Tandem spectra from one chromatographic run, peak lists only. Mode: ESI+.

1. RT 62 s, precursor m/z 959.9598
**+++ (above 30% of base peak)** 959.9670
**++ (5-30%)** 859.6998,852.6711,838.1011,827.7569,661.7125,647.5521
**+ (below 5%)** 863.6782,838.5793,819.7431,799.6682,764.3091,751.7561,660.3515

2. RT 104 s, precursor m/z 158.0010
**+++ (above 30% of base peak)** 146.0062,137.0011,116.0047,97.9940
**++ (5-30%)** 147.9972,147.0028,142.9852,125.0102,117.0052,116.9772,115.9765,108.9970,106.9980,97.9680

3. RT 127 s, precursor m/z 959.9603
**+++ (above 30% of base peak)** 959.9653
**++ (5-30%)** 940.9633,896.2230,867.8476,805.2044,786.1295,782.0002,586.6196,567.9432,488.8740,436.8889,144.9408
**+ (below 5%)** 740.0920,267.1131

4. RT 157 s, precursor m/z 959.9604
**+++ (above 30% of base peak)** 959.9639
**++ (5-30%)** 870.7397,853.6763,853.4670,806.6614,801.8021,787.9434,786.2293,707.3653,660.6017,573.4340,429.2311,181.0909
**+ (below 5%)** 397.3477

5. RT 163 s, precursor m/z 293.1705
**+++ (above 30% of base peak)** 293.1730
**++ (5-30%)** 291.1908,291.1616,287.0386,277.9176,273.2922,273.1159,257.1587,200.1060,190.0995,177.1330,176.0936,160.1335,158.1199

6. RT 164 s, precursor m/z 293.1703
**+++ (above 30% of base peak)** 293.1716,291.1562
**++ (5-30%)** 291.1994,273.2130,263.1206,262.0693,255.0563,207.0542,176.9900,169.1285,167.9478,160.1337,153.0560,123.0462

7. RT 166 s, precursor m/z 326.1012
**+++ (above 30% of base peak)** 326.1032
**++ (5-30%)** 324.0284,297.0898,275.0454,262.0855,259.1266,246.1110,230.9813,228.0657,218.9823,148.0504,124.9232,122.0571,111.1223

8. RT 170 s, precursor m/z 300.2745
**+++ (above 30% of base peak)** 300.2766
**++ (5-30%)** 298.2288,282.1073,262.0740,257.2451,245.0357,234.1573,223.0833,218.0668,196.0283,187.0471,170.1266,162.9703,140.1462

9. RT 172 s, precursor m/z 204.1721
**+++ (above 30% of base peak)** 204.1732
**++ (5-30%)** 202.1694,190.0915,188.0774,161.1197,161.0439,146.0958,143.0375,141.0191,133.0894,131.0627,126.0446,101.0363,98.9725

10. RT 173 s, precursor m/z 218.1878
**+++ (above 30% of base peak)** 218.1895
**++ (5-30%)** 203.1469,178.9403,175.1180,173.1336,162.0152,161.0993,147.1034,135.0848,134.9776,134.9599,129.0654,122.9757,119.0874

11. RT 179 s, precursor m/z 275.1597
**+++ (above 30% of base peak)** 275.1605
**++ (5-30%)** 253.1351,233.0975,226.1106,216.1703,199.0969,197.0783,193.0112,190.0888,184.0814,146.1124,142.0894,134.9808,133.1098

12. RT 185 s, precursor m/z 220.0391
**+++ (above 30% of base peak)** 220.0400,218.1898
**++ (5-30%)** 147.1050
**+ (below 5%)** 204.1549,197.0520,195.1013,168.9138,159.0397,149.1007,148.0068,121.1003,121.0040,117.0654,114.9924

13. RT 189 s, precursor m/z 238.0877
**+++ (above 30% of base peak)** 238.0897,220.0802,178.0677
**++ (5-30%)** 192.0859,181.1223,169.0821,163.1113,162.9694,158.1001,149.0303,136.0255,112.0347,111.0258,93.0701

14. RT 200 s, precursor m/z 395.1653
**+++ (above 30% of base peak)** 395.1696
**++ (5-30%)** 393.2219,393.1687,315.1513,312.0835,311.1014,307.1406,296.0767,285.2243,282.0971,265.8394,237.1424,228.0868,165.1279

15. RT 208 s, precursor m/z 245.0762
**+++ (above 30% of base peak)** 245.0786,203.1029
**++ (5-30%)** 228.0619,214.1181,210.1010,204.1073,193.1162,193.0895,190.1095,182.1263,181.1061,173.1693,129.0745,109.0738

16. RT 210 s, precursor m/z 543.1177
**+++ (above 30% of base peak)** 543.1238,498.4911
**++ (5-30%)** 541.3743,540.2708,507.5003,499.0002,483.1029,480.4888,448.2187,446.2340,398.2280,394.2317,392.2177,250.0800

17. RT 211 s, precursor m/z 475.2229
**+++ (above 30% of base peak)** 475.2225,473.2546
**++ (5-30%)** 473.3149,473.1998,473.1825,443.2325,442.2279,427.2297,383.2521,358.2041,322.1962,289.1771,283.1644,251.1038

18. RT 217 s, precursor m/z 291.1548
**+++ (above 30% of base peak)** 291.1574,217.0835,176.0810
**++ (5-30%)** 289.1774,289.1382,273.2151,273.1455,231.1045,218.0865,194.0905,175.0766,160.1317,155.0891,121.0636

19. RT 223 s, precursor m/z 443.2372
**+++ (above 30% of base peak)** 443.2404,383.2180
**++ (5-30%)** 441.2252,441.1694,438.2215,425.3071,412.2264,385.1672,384.2191,362.2384,361.2321,323.1971,296.1396,292.9767

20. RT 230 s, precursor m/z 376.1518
**+++ (above 30% of base peak)** 376.1541,294.0795,212.0353,148.0724
**++ (5-30%)** 296.0728,295.0794,292.1293,247.1213,230.1687,230.1234,215.1358,213.0358,199.8559,166.0860

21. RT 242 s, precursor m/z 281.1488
**+++ (above 30% of base peak)** 281.1509
**++ (5-30%)** 279.1926,263.1598,260.1210,257.9301,250.1180,237.0674,229.0951,203.1043,198.0845,173.1485,149.0240,124.0507,117.0677

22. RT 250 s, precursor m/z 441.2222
**+++ (above 30% of base peak)** 441.2233,381.2036
**++ (5-30%)** 439.1924,383.2177,374.7608,361.3562,324.2051,321.1821,282.9167,271.7844,212.0555,191.0833,187.1108,175.1102

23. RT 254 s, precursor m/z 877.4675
**+++ (above 30% of base peak)** 441.2252
**++ (5-30%)** 459.2376,457.2103,443.2399,442.2305,383.2129,382.2123,381.2004,322.1953,321.1820
**+ (below 5%)** 523.8126,441.2929,358.2346,318.7941

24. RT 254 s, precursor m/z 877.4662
**+++ (above 30% of base peak)** 441.2231
**++ (5-30%)** 459.2325,457.2054,443.2386,442.2283,382.2065,381.2036,321.1808
**+ (below 5%)** 384.2087,383.2138,364.4197,343.2302,247.7786,133.0984

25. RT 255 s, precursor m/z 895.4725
**+++ (above 30% of base peak)** 459.2325
**++ (5-30%)** 826.0119,733.7391,461.2448,460.2338,457.1980,442.2225,441.2181,415.2220,399.2182,322.1893,272.1362,251.1373,226.9523

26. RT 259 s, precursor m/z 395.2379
**+++ (above 30% of base peak)** 395.2392
**++ (5-30%)** 393.2118,377.2256,359.2139,211.0921,125.0198
**+ (below 5%)** 392.2470,342.8688,332.2726,291.1740,281.2122,264.1355,258.8705,253.1042

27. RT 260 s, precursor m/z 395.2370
**+++ (above 30% of base peak)** 395.2399
**++ (5-30%)** 377.2295,359.2225,309.1667,211.0948
**+ (below 5%)** 328.1716,281.1822,259.1236,258.9122,230.1414,212.9172,207.1374,195.1182,117.0848

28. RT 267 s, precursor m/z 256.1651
**+++ (above 30% of base peak)** 256.1658
**++ (5-30%)** 247.2086,236.9343,229.9662,214.9226,211.1057,204.1408,196.0059,191.1466,191.0696,189.1700,147.0762,144.0652,130.0463

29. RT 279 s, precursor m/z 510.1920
**+++ (above 30% of base peak)** 510.1960
**++ (5-30%)** 492.3080,492.1830,399.2390,398.2396,376.2470,329.1820,281.0088,256.8318,220.9868,218.0882,166.0552,149.0596,132.9905

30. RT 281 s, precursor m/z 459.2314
**+++ (above 30% of base peak)** 459.2346,399.2139
**++ (5-30%)** 457.2555,422.2139,400.2166,381.2029,339.1906,330.1430,317.1012,257.1123,247.1086,211.0627,204.1352,123.0971

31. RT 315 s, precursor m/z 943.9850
**+++ (above 30% of base peak)** 943.9928
**++ (5-30%)** 872.3447,857.1173,823.1945,806.6850,739.8596,718.7759,660.9299,642.8362,566.1285,478.8539,456.9905,403.2092,303.1881

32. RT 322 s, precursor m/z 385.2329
**+++ (above 30% of base peak)** 385.2346,325.2162
**++ (5-30%)** 383.2146,383.1768,382.2702,365.2866,358.1704,341.0592,326.2175,324.2051,308.9117,305.1803,305.1039,282.9117

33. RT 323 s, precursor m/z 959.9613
**+++ (above 30% of base peak)** 959.9638
**++ (5-30%)** 883.8383,859.8111,859.4610,816.6866,761.9016,758.8394,758.7516,539.2792,503.2528,496.2635,460.2423,445.1222,385.2119

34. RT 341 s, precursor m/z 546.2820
**+++ (above 30% of base peak)** 546.2847,464.2083
**++ (5-30%)** 544.3112,466.2109,465.2066,461.2110,460.2030,446.1968,400.2486,301.1772,283.1622,239.1176,202.1200
**+ (below 5%)** 462.2166

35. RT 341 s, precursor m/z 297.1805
**+++ (above 30% of base peak)** 297.1818
**++ (5-30%)** 265.1557,257.2564,240.0739,226.9590,224.0180,216.1765,214.9084,193.0750,166.9953,165.0976,139.0717,133.0985,126.0985

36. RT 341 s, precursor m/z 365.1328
**+++ (above 30% of base peak)** 365.1350
**++ (5-30%)** 363.1882,341.9928,330.7802,302.2328,299.1648,297.1819,289.1675,287.2013,257.1032,190.1522,190.0863,189.0925,179.9923

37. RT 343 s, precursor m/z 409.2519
**+++ (above 30% of base peak)** 409.2549,211.0937
**++ (5-30%)** 391.2314,382.3624,371.1629,338.9597,324.2220,310.1849,306.1794,298.0300,297.1877,280.1357,260.7060,134.0992

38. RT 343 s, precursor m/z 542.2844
**+++ (above 30% of base peak)** 464.2062
**++ (5-30%)** 507.5010,498.4879,465.2086,460.2114,458.2068,454.9385,446.1935,301.1786,287.1691,266.2036,202.1223,175.0525,122.0310

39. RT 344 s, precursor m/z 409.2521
**+++ (above 30% of base peak)** 409.2549,211.0937
**++ (5-30%)** 407.2334,392.2439,391.2403,371.1646,323.1813,263.1665,136.0629
**+ (below 5%)** 406.2621,292.1159,201.0846,198.1239,135.0516

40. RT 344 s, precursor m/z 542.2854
**+++ (above 30% of base peak)** 464.2066
**++ (5-30%)** 542.2900,540.2767,498.4898,489.4922,465.2064,464.2606,460.2135,459.1912,458.1910,424.2101,352.1856,301.1754,263.1374

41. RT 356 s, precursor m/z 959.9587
**+++ (above 30% of base peak)** 959.9608
**++ (5-30%)** 924.0148,923.0653,876.2405,855.2599,791.3168,754.1050,556.8622,478.9760,475.2983,429.2235,411.2050,339.1939,242.1132

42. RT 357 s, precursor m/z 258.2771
**+++ (above 30% of base peak)** 258.2788
**++ (5-30%)** 256.3007,256.2619,224.0774,216.9700,216.9026,203.0421,200.1458,199.0998,189.0504,158.0952,149.9722,149.0694,137.1025

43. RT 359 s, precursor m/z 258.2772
**+++ (above 30% of base peak)** 258.2787
**++ (5-30%)** 256.2981,256.2591,236.0786,229.2125,220.8094,217.0432,204.0500,201.0505,199.1419,190.9817,154.1291,135.0525,112.0811

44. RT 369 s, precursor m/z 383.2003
**+++ (above 30% of base peak)** 383.2036
**++ (5-30%)** 381.2272,380.2530,350.1707,337.1626,301.1747,285.1790,237.1133,185.0466,182.0753,179.8132,173.9927,137.0558,121.0676

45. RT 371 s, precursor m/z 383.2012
**+++ (above 30% of base peak)** 383.2035
**++ (5-30%)** 381.1178,359.2260,352.2295,337.1006,325.2188,305.2536,285.1844,269.1859,261.2103,221.9435,188.0803,165.0949,161.0668

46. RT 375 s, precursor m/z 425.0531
**+++ (above 30% of base peak)** 425.0548,391.0755,390.0825,389.0788
**++ (5-30%)** 422.1776,408.1634,393.0714,392.0772,370.0997,369.0930,367.0952,242.9684,220.9357,143.0264

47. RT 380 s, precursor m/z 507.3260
**+++ (above 30% of base peak)** 507.3271
**++ (5-30%)** 502.0040,422.9958,386.8858,382.1910,373.1461,361.3795,287.1338,264.1229,260.1180,244.1023,217.1237,200.1121,158.9648

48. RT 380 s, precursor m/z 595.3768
**+++ (above 30% of base peak)** 595.3849,311.2565
**++ (5-30%)** 593.3865,438.7884,429.0423,338.2381,307.2263,307.1970,292.1295,240.1077,226.9615,220.9308,159.9323,135.0758

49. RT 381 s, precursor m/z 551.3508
**+++ (above 30% of base peak)** 551.3552
**++ (5-30%)** 549.2952,548.3038,527.5157,465.2065,365.1581,335.1598,288.9273,263.1245,186.0852,169.0591,155.1415,138.0269,133.9840

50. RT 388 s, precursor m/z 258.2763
**+++ (above 30% of base peak)** 258.2787
**++ (5-30%)** 256.2660,249.0146,243.2107,236.9511,231.9173,226.0330,225.1841,219.0977,216.9261,199.0746,188.9739,169.0280,94.8702

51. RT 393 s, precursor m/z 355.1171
**+++ (above 30% of base peak)** 355.1210
**++ (5-30%)** 353.2641,353.2313,332.3056,312.0364,288.1635,284.1361,276.1725,240.1632,214.9229,199.9179,187.0827,140.1344,125.0947

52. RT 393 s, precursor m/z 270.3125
**+++ (above 30% of base peak)** 270.3145
**++ (5-30%)** 261.2361,252.2313,213.0626,204.9608,204.0643,174.1320,173.9324,158.9535,157.1059,156.9687,145.9850,123.0796,100.0467

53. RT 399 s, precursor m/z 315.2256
**+++ (above 30% of base peak)** 315.2284
**++ (5-30%)** 313.1936,313.1647,293.0964,276.2191,272.1657,272.0443,261.1526,231.1785,224.0765,208.0296,149.0501,107.9732,102.8914

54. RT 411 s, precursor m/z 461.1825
**+++ (above 30% of base peak)** 357.1198,356.1179
**++ (5-30%)** 461.1843,459.3369,384.3184,358.1209,259.1176
**+ (below 5%)** 379.1688,369.9037,315.0602,282.9139,244.9769,215.0427,179.0058

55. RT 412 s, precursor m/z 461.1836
**+++ (above 30% of base peak)** 356.1177
**++ (5-30%)** 461.1812,459.3495,358.1149,357.1199
**+ (below 5%)** 459.2784,441.3562,399.2932,345.2763,244.9714,242.9741,218.0827

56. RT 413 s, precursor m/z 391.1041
**+++ (above 30% of base peak)** 391.1071
**++ (5-30%)** 372.2651,371.2138,367.6526,345.2443,302.8315,290.1354,271.1192,243.1176,236.0360,149.0287,134.0323,122.0529,113.1350

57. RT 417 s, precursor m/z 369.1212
**+++ (above 30% of base peak)** 369.1257
**++ (5-30%)** 347.2464,323.3052,302.2121,283.2756,276.1297,272.2544,267.2632,243.0578,179.0874,167.0776,166.0788,127.1084,123.0863

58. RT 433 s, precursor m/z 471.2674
**+++ (above 30% of base peak)** 412.2533,411.2503,351.2280
**++ (5-30%)** 471.2701,469.2532,413.2570,409.2342,352.2279,292.2097,291.2067,269.2286,225.1603,159.1137,143.0854

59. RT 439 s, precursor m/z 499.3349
**+++ (above 30% of base peak)** 499.3393
**++ (5-30%)** 497.3119,459.3531,440.2863,439.2818,362.9227
**+ (below 5%)** 481.3210,476.8703,430.9323,385.8530,369.2365,328.0674,215.0279,121.0664

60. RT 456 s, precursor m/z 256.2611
**+++ (above 30% of base peak)** 256.2631
**++ (5-30%)** 186.9902,177.0725,173.1355
**+ (below 5%)** 254.1568,237.1472,226.9466,224.1013,215.1126,215.0163,213.9176,193.8584,191.1799,102.0895

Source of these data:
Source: Cyanobacteria
Acquired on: maXis
Preparation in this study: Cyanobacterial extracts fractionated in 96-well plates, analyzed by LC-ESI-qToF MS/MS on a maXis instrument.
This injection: method: LC-ESI-qToF MS/MS, maXis
Data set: Cyanobacteria
Accession: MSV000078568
